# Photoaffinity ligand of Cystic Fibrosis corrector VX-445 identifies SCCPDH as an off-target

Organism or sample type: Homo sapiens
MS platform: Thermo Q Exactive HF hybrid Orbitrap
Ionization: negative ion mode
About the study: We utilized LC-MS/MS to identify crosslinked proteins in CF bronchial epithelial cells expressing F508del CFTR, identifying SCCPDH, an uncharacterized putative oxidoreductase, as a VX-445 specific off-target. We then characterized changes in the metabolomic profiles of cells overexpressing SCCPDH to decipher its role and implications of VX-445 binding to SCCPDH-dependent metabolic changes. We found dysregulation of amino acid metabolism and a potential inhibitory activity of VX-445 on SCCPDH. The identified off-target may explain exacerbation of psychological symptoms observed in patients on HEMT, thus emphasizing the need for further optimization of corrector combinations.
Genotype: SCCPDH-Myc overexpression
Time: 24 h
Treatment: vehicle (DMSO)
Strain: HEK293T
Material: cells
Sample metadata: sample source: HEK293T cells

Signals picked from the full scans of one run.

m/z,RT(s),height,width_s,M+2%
197.906,120,2.8e4,8,-
93.046,121,5.6e4,8,-
231.943,121,2.6e4,9,-
193.910,121,2.3e4,8,-
240.902,121,1.2e5,8,-
149.912,121,2.8e4,10,-
590.381,121,3.1e4,8,-
106.040,122,7.2e4,1,-
243.907,122,2.7e4,4,-
310.967,123,2.9e4,7,-
245.903,123,5.5e4,2,-
224.908,123,2.5e4,7,-
157.050,123,2.3e4,7,-
122.893,124,7.5e4,12,-
124.890,124,2.3e4,12,-
186.897,124,2.4e4,6,-
168.886,124,7.1e4,12,-
212.884,124,2.7e4,12,-
216.877,124,1.2e5,13,-
106.041,125,1.0e5,1,-
197.807,125,3.6e4,8,-
170.883,125,2.3e4,12,-
181.050,125,6.7e4,9,-
195.810,125,2.7e4,7,-
143.864,126,2.2e4,5,-
189.857,126,6.0e4,5,-
497.168,126,4.2e4,20,-
187.860,127,8.4e4,5,-
400.014,127,3.4e4,3,-
141.867,127,3.2e4,4,-
136.862,128,3.8e4,8,-
191.057,128,2.3e4,4,-
370.994,128,2.8e4,6,-
303.081,128,4.1e4,3,-
307.095,128,2.5e4,3,-
188.092,128,1.4e5,5,-
332.096,128,4.7e4,4,-
146.081,128,3.7e4,5,-
437.214,129,1.5e5,3,-
106.041,129,1.1e5,1,-
80.965,129,3.4e4,7,-
333.091,129,2.9e4,12,-
246.095,129,2.8e4,4,-
286.091,129,5.9e4,5,-
254.080,129,3.3e4,4,-
152.116,129,3.2e4,6,-
130.050,129,2.3e4,5,-
318.028,129,2.2e4,9,-
445.200,129,3.9e4,3,-
88.040,129,3.8e4,5,-
322.077,129,3.5e4,4,-
459.196,129,2.3e4,3,-
334.109,129,2.7e4,3,-
179.014,130,3.5e4,2,-
103.040,130,8.6e4,9,-
129.036,130,2.4e4,8,-
226.089,130,2.3e4,4,-
135.010,130,7.7e4,3,-
332.114,130,5.6e4,4,-
288.107,130,7.9e4,4,-
243.103,130,7.5e4,4,-
287.110,130,4.1e4,4,-
106.040,131,9.1e4,1,-
331.117,131,3.8e4,5,-
216.054,131,2.5e4,7,-
162.838,132,4.6e4,18,-
217.050,132,3.5e4,6,-
135.010,132,9.9e4,2,-
106.041,132,7.2e4,1,-
136.862,132,2.9e4,2,-
87.009,132,5.4e4,7,-
134.013,133,2.2e4,6,-
219.027,134,7.4e4,9,-
106.040,134,5.6e4,1,-
116.999,134,3.5e4,10,-
103.024,134,3.1e4,10,-
300.903,134,2.4e4,5,-
203.021,134,2.2e5,11,-
135.010,134,1.2e5,2,-
202.019,134,1.1e5,9,-
136.862,134,2.8e4,2,-
176.038,134,1.2e5,7,-
262.038,134,6.4e4,7,-
217.034,134,4.6e4,9,-
129.020,134,3.6e4,10,-
221.023,134,2.8e4,11,-
164.983,134,2.2e4,14,-
89.005,135,1.0e5,13,-
263.034,135,4.9e4,7,-
246.026,135,4.5e4,8,-
207.009,135,2.7e4,11,-
161.006,135,2.5e4,8,-
248.024,135,2.1e5,9,-
131.013,135,1.9e5,11,-
203.015,135,1.2e5,9,-
233.009,135,1.0e5,8,-
218.031,135,9.2e4,9,51
87.009,135,4.9e4,4,-
201.022,135,4.6e4,7,-
247.022,135,4.1e4,7,-
177.016,135,2.1e4,13,-
249.021,135,2.0e5,9,-
133.011,135,1.8e5,13,-
130.016,135,1.4e5,11,68
232.012,135,8.9e4,7,-
157.015,135,7.6e4,11,-
151.022,135,6.4e4,10,-
166.050,135,6.2e4,17,-
221.026,135,4.7e4,8,-
175.020,135,3.5e4,9,-
174.024,135,3.9e4,9,-
247.028,136,7.4e4,9,-
276.019,136,2.1e4,8,-
261.042,136,3.9e4,7,-
245.029,136,2.4e4,6,-
573.391,136,1.8e5,21,-
106.040,136,1.3e5,1,-
135.010,136,1.1e5,5,-
88.009,136,2.6e4,13,-
527.169,136,3.9e4,8,-
219.030,136,2.3e4,11,-
176.022,137,4.4e4,9,-
230.033,137,6.8e4,7,-
73.029,137,3.0e4,7,-
117.018,137,6.8e4,9,-
526.165,137,1.5e5,8,-
150.025,137,2.9e4,11,-
98.025,137,2.4e4,5,-
157.050,137,2.3e4,8,-
229.037,137,2.2e4,4,-
137.035,138,2.1e4,6,-
106.041,138,1.7e5,2,-
177.018,138,5.7e4,10,-
134.013,138,2.5e4,9,-
231.029,138,8.6e4,7,-
203.053,138,2.6e4,10,-
116.043,138,2.5e4,9,-
116.034,139,6.1e4,5,-
136.862,139,2.9e4,6,-
132.012,139,3.1e4,17,-
220.065,139,3.0e4,7,-
107.012,139,2.1e4,17,-
135.010,140,9.0e4,6,-
167.127,140,2.2e4,5,-
124.121,140,6.1e4,5,-
259.061,140,2.2e4,6,-
540.331,141,2.7e4,20,-
133.008,141,3.7e4,16,-
179.014,141,5.7e4,13,-
138.987,141,2.5e4,13,-
106.041,142,1.8e5,1,-
178.018,142,4.3e4,16,-
136.862,142,2.9e4,4,-
171.046,143,3.1e4,7,-
145.050,144,7.1e4,13,-
203.056,144,3.0e4,6,-
160.841,144,4.6e4,17,-
160.935,144,5.0e4,19,-
136.862,144,2.4e4,3,-
173.045,144,7.6e4,7,-
161.025,145,5.0e4,1,-
160.028,145,2.3e4,1,-
202.038,146,1.9e5,1,-
106.040,146,1.2e5,1,-
159.027,146,8.5e4,2,-
201.042,146,4.7e4,1,-
171.946,146,4.7e4,2,-
158.031,146,4.6e4,2,-
177.038,146,3.8e4,1,-
236.008,146,3.2e4,2,-
204.034,146,2.3e4,2,-
237.005,146,6.5e4,2,-
133.031,146,6.2e4,2,-
275.056,146,3.9e4,2,-
179.033,146,3.9e4,2,-
274.059,146,2.8e4,1,-
114.024,146,1.9e5,2,-
243.068,146,2.1e4,2,-
233.044,147,9.1e4,3,-
232.048,147,4.7e4,3,-
187.035,147,7.5e4,2,-
160.029,147,6.1e4,7,-
267.006,147,2.5e4,8,-
96.969,147,2.5e4,23,-
786.531,147,5.3e4,7,-
423.007,147,4.7e4,9,-
473.005,147,3.6e4,3,-
187.031,147,3.1e4,1,-
239.003,147,3.0e4,3,-
270.975,148,3.2e4,2,-
206.988,148,2.4e4,6,-
135.026,148,2.0e5,13,-
192.997,148,7.5e4,13,-
190.049,148,3.1e4,1,-
212.997,148,3.0e4,1,-
186.412,148,2.9e4,2,-
447.184,148,2.8e4,2,-
774.530,148,6.5e4,3,-
802.561,148,4.8e4,2,-
925.702,148,2.7e4,2,-
222.999,149,5.4e4,1,-
448.180,149,8.0e4,4,-
176.997,149,6.3e4,3,-
449.006,149,4.0e4,2,-
92.032,149,3.9e4,2,-
291.007,149,8.9e4,6,-
234.975,149,8.7e4,7,-
162.998,149,5.0e4,4,-
182.987,149,4.0e4,2,-
116.995,149,3.9e4,3,-
71.014,149,1.7e5,7,-
88.817,149,1.6e5,6,-
89.232,149,1.3e5,6,-
761.518,149,7.0e4,7,-
413.005,149,5.1e4,2,-
231.967,150,1.3e5,7,-
276.991,150,7.2e4,3,-
325.007,150,6.8e4,6,-
383.015,150,6.5e4,3,-
293.033,150,5.2e4,2,-
323.007,150,8.1e4,6,-
229.952,150,8.1e4,42,-
162.982,150,5.3e4,7,-
305.023,150,3.9e4,6,-
465.018,150,4.5e4,8,-
232.975,150,1.7e5,9,-
144.959,150,7.2e4,5,-
789.549,150,7.0e4,5,-
399.009,150,4.0e4,1,-
760.514,151,1.4e5,7,-
99.926,151,8.0e4,7,-
405.017,151,7.9e4,5,-
134.030,151,6.8e4,6,-
786.531,151,6.1e4,3,-
341.004,151,9.9e4,41,-
188.949,151,8.9e4,8,-
485.338,151,8.9e4,8,-
244.968,151,7.4e4,5,-
288.986,151,6.1e4,9,-
192.989,151,5.5e4,3,-
469.029,151,5.0e4,4,-
319.002,151,5.2e4,9,-
339.008,151,4.4e4,29,-
487.020,151,5.8e4,11,-
273.017,152,7.2e4,5,-
431.016,152,4.5e4,7,-
333.018,152,4.3e4,14,-
788.546,152,1.3e5,11,-
286.996,152,6.7e4,3,-
437.022,152,5.7e4,4,-
433.011,152,4.1e4,5,-
449.007,152,4.1e4,2,-
268.985,152,3.4e4,3,-
187.036,152,1.0e5,2,-
132.867,152,6.6e4,7,-
186.998,152,4.9e4,7,-
334.997,152,4.5e4,2,-
519.026,152,3.8e4,8,-
886.554,152,8.0e4,7,-
401.005,152,6.1e4,7,-
513.019,152,3.7e4,6,-
194.988,152,3.2e4,1,-
365.024,152,2.4e4,2,-
103.003,153,8.3e4,6,-
447.027,153,4.5e4,4,-
349.013,153,3.9e4,3,-
216.993,153,3.7e4,2,-
117.018,153,3.3e4,2,-
155.951,153,9.6e4,13,-
116.995,153,5.5e4,5,-
435.007,153,3.3e4,3,-
174.059,154,9.3e4,8,-
130.992,154,8.0e4,11,-
265.010,154,2.8e4,5,-
221.012,154,1.3e5,10,-
885.552,154,1.3e5,11,-
351.008,154,6.3e4,5,-
419.032,154,5.0e4,5,-
236.971,154,3.6e4,2,-
479.016,154,3.1e4,2,-
252.088,154,6.6e4,7,-
233.004,154,4.8e4,2,-
423.008,154,5.2e4,3,-
455.014,154,4.4e4,13,-
515.014,154,4.2e4,2,-
197.003,154,3.6e4,3,-
304.986,154,3.0e4,7,-
659.035,154,2.8e4,2,-
464.999,154,2.7e4,6,-
377.006,154,2.2e4,2,-
192.989,155,5.5e4,3,-
383.015,155,4.9e4,4,-
240.990,155,2.9e4,3,-
551.033,155,2.8e4,6,-
190.993,155,2.6e4,8,-
317.006,155,4.2e4,2,-
477.018,155,2.8e4,6,-
118.992,155,2.4e4,3,-
168.066,155,1.8e5,8,-
175.060,155,4.0e4,6,-
408.992,155,3.1e4,8,-
475.022,155,2.7e4,3,-
266.084,155,2.7e4,3,-
299.016,155,2.6e4,2,-
315.007,155,2.4e4,13,-
174.059,155,7.6e4,3,-
187.036,155,6.7e4,3,-
369.035,155,3.3e4,6,-
271.001,155,3.1e4,7,-
208.984,155,2.5e4,5,-
883.536,155,2.3e4,2,-
315.027,155,2.2e4,4,-
293.033,155,2.2e4,3,-
72.993,156,4.3e4,5,-
305.003,156,3.2e4,14,-
417.000,156,2.8e4,16,-
481.030,156,2.2e4,11,-
888.570,156,5.4e4,9,-
415.021,156,4.1e4,3,-
533.006,156,3.5e4,6,-
117.018,156,3.2e4,6,-
471.009,156,3.2e4,3,-
479.016,156,2.7e4,3,-
457.012,156,2.7e4,3,-
565.012,156,2.6e4,28,-
567.028,156,2.5e4,5,-
555.029,156,2.1e4,3,-
232.975,156,1.4e5,9,-
300.991,156,3.3e4,6,-
859.535,156,3.0e4,9,-
252.990,156,2.7e4,8,-
483.009,156,4.8e4,2,-
150.055,156,4.8e4,7,-
276.991,156,4.3e4,28,-
417.017,156,3.7e4,2,-
385.010,156,3.7e4,9,-
449.007,156,3.3e4,20,-
619.021,156,2.6e4,6,-
182.987,156,2.5e4,5,-
284.997,156,2.1e4,2,-
188.997,157,4.3e4,35,-
429.037,157,3.1e4,8,-
335.014,157,2.9e4,6,-
204.989,157,2.9e4,18,-
581.025,157,2.8e4,4,-
331.002,157,2.6e4,12,-
104.995,157,2.2e4,1,-
226.994,157,5.9e4,25,-
162.998,157,4.2e4,9,-
451.039,157,4.0e4,3,-
833.520,157,3.6e4,14,-
481.012,157,3.5e4,18,-
303.007,157,3.1e4,9,-
479.033,157,2.8e4,16,-
466.997,157,2.4e4,4,-
395.035,157,2.3e4,3,-
338.988,157,2.2e4,7,-
154.992,157,4.4e4,21,-
381.019,157,3.8e4,4,-
262.995,157,2.9e4,6,-
569.024,157,2.8e4,6,-
461.006,157,2.3e4,20,-
579.028,157,3.3e4,14,-
196.072,157,3.0e4,8,-
206.988,157,3.0e4,20,-
477.038,157,2.8e4,2,-
501.000,157,2.6e4,20,-
661.031,157,2.5e4,2,-
611.034,157,2.2e4,17,-
176.817,158,5.5e4,12,-
224.762,158,5.5e4,9,-
202.993,158,4.0e4,14,-
389.005,158,3.5e4,19,-
495.028,158,3.2e4,14,-
296.998,158,2.6e4,2,-
529.013,158,2.6e4,2,-
230.988,158,2.5e4,3,-
313.012,158,2.3e4,13,-
255.006,158,2.2e4,3,-
78.919,158,6.9e4,11,-
497.024,158,4.2e4,2,-
463.022,158,3.7e4,3,-
421.012,158,3.5e4,5,-
463.003,158,3.2e4,4,-
332.998,158,3.0e4,11,-
395.014,158,2.8e4,18,-
267.010,158,2.7e4,6,-
443.015,158,2.5e4,4,-
183.007,158,2.3e4,2,-
513.036,158,2.2e4,4,-
887.568,158,9.1e4,10,-
467.014,158,3.3e4,3,-
413.005,158,2.8e4,4,-
577.032,158,2.7e4,20,-
435.028,158,2.2e4,3,-
80.917,159,8.6e4,11,-
331.022,159,2.7e4,15,-
138.019,159,2.5e4,11,-
248.999,159,2.5e4,3,-
316.986,159,2.4e4,16,-
